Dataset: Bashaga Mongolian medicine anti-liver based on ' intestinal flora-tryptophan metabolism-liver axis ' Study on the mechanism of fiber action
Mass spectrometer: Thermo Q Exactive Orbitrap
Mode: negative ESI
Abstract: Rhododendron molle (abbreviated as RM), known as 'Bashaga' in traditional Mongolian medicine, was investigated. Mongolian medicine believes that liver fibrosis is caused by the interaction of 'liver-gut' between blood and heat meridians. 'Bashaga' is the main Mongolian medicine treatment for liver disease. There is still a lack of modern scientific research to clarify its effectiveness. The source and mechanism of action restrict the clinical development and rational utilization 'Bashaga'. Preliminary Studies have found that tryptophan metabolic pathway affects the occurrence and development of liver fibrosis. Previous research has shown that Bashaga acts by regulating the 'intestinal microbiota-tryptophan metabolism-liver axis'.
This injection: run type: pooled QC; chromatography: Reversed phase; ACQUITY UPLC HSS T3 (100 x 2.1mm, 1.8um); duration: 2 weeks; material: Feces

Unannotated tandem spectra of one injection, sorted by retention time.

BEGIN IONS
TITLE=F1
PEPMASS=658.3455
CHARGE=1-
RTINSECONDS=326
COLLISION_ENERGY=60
61.9869 100
74.0424 2
435.3077 2
585.9791 2
END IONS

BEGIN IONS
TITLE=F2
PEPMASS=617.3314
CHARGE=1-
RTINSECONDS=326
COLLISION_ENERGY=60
77.0198 100
83.9734 97
84.0683 82
127.9259 93
153.9809 90
247.2562 88
END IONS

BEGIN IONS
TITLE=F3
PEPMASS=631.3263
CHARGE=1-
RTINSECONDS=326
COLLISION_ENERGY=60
54.5063 17
79.6138 21
92.3386 39
92.3448 100
119.6263 22
152.7082 20
194.0962 19
310.4775 24
575.0029 24
END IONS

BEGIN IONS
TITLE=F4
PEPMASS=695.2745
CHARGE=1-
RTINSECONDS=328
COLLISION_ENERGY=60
58.0836 76
74.9567 67
103.8646 75
158.1838 77
205.9088 76
259.0244 74
267.1284 75
370.1902 100
520.8696 88
END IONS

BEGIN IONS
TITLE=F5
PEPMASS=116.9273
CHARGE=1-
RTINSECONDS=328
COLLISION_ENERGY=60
99.9244 100
100.9244 5
116.9272 20
END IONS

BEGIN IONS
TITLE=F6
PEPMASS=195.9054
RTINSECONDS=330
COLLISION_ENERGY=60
61.9869 20
103.9188 100
158.8456 1
160.8411 82
161.8412 2
END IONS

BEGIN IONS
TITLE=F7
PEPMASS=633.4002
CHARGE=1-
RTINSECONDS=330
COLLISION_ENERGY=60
92.3426 89
123.5472 71
158.6987 71
173.2905 76
182.1526 80
189.6205 84
259.7192 100
414.3598 83
END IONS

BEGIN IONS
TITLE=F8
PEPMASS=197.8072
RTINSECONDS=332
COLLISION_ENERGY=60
61.9868 6
103.9188 2
160.8411 30
162.8382 100
END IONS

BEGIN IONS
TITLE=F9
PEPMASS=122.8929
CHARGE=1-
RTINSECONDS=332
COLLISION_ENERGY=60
53.2406 78
59.0633 73
60.8165 73
67.9417 78
72.6638 83
75.2292 87
92.3394 90
92.3441 100
119.2023 93
END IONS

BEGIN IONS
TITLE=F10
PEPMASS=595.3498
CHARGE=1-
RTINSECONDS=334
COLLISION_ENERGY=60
59.0123 84
134.0963 100
158.9370 86
213.0847 91
227.2894 76
232.2407 98
248.2956 82
269.1645 81
346.0148 79
397.6583 82
END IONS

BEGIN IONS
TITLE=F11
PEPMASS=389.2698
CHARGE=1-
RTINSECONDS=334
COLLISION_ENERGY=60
68.7888 52
79.3277 42
79.9560 69
88.6323 44
92.3453 72
93.7391 46
102.4153 43
107.5899 49
129.5391 43
207.8486 53
389.2692 100
END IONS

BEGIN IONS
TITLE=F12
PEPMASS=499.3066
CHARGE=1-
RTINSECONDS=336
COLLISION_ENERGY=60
57.7040 18
57.7877 15
58.7059 15
60.2807 14
61.8339 17
72.7710 18
73.2899 17
92.3415 100
92.4031 18
99.3194 17
236.3197 18
274.0658 22
372.0769 20
450.1499 22
END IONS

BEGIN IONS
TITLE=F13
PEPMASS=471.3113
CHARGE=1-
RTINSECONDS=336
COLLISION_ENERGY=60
58.6647 14
59.3825 15
61.2342 15
64.4262 17
69.5450 16
70.6271 14
92.3422 100
96.9591 61
105.5833 17
152.9839 19
190.6895 21
215.4550 20
266.6082 19
367.5869 18
END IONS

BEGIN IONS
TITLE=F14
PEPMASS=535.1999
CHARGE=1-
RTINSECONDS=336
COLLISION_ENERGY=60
57.9371 78
74.9087 77
421.7447 100
END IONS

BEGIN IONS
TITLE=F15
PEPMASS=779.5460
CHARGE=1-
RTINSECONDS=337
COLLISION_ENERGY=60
62.9367 76
295.8674 92
345.8907 100
449.6781 98
END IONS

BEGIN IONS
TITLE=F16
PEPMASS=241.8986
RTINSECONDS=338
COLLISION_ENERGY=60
61.9869 21
92.3427 2
103.9189 100
END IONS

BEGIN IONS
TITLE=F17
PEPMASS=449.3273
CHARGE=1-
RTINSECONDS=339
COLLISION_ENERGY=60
77.0469 70
86.9052 66
130.1492 100
158.9756 88
END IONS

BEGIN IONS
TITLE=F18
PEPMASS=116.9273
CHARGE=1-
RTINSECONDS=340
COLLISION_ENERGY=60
57.6074 2
90.4373 2
91.2165 2
92.1849 2
99.9245 100
100.7757 2
100.9246 10
116.9273 10
END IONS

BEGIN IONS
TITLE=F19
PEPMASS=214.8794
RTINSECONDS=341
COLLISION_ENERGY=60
61.9869 54
122.8930 100
144.0079 16
END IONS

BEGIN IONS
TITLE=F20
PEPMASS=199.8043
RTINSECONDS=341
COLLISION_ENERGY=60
55.9950 4
56.0717 4
61.9869 8
69.9067 4
144.1844 5
162.8379 99
164.8350 100
170.9832 5
END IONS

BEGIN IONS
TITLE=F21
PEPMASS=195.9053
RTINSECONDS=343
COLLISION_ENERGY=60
61.9870 22
103.9189 100
104.9192 2
160.8411 41
END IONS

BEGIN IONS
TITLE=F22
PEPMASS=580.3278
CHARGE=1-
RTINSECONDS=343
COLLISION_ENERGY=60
74.1029 10
79.8842 11
116.0492 100
144.0444 45
343.6881 10
END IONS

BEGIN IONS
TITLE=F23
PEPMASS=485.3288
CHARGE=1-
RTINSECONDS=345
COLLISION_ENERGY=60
51.9258 13
71.9262 18
78.9575 100
108.9826 17
113.8974 16
310.2387 19
END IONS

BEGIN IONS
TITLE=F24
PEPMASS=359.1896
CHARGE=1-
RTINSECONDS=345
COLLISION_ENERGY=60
59.0655 4
79.9560 100
247.9882 4
297.2242 4
END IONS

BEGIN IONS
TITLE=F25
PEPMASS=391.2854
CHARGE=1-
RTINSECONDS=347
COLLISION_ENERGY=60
57.0331 27
69.0330 100
157.0416 19
221.2315 19
263.8541 18
343.2663 44
391.2839 90
END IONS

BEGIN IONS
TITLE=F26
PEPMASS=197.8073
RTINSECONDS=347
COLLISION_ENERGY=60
54.8286 2
58.7231 3
61.7747 3
74.1637 3
84.5375 3
92.3424 17
93.9447 3
101.8231 3
134.4215 3
139.2971 4
160.8409 47
162.8380 100
END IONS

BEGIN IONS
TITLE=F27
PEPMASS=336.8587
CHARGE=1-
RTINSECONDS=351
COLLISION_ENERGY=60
54.2674 17
58.9574 43
64.8322 19
67.5953 17
76.6864 19
87.9237 100
92.3433 38
102.2198 22
148.7643 20
154.0440 24
END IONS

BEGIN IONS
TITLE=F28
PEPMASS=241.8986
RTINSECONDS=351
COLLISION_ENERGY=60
61.9869 22
103.9188 100
104.9193 1
END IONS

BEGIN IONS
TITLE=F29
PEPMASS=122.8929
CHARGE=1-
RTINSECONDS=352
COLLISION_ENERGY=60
54.2311 93
63.4607 100
70.6890 87
70.7998 89
90.2664 80
92.3412 93
97.5388 93
99.4198 98
112.3085 100
END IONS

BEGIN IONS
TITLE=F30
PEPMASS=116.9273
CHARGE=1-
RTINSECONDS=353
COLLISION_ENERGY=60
55.0389 1
76.9995 1
99.9244 100
100.9245 8
113.0767 1
116.9270 16
END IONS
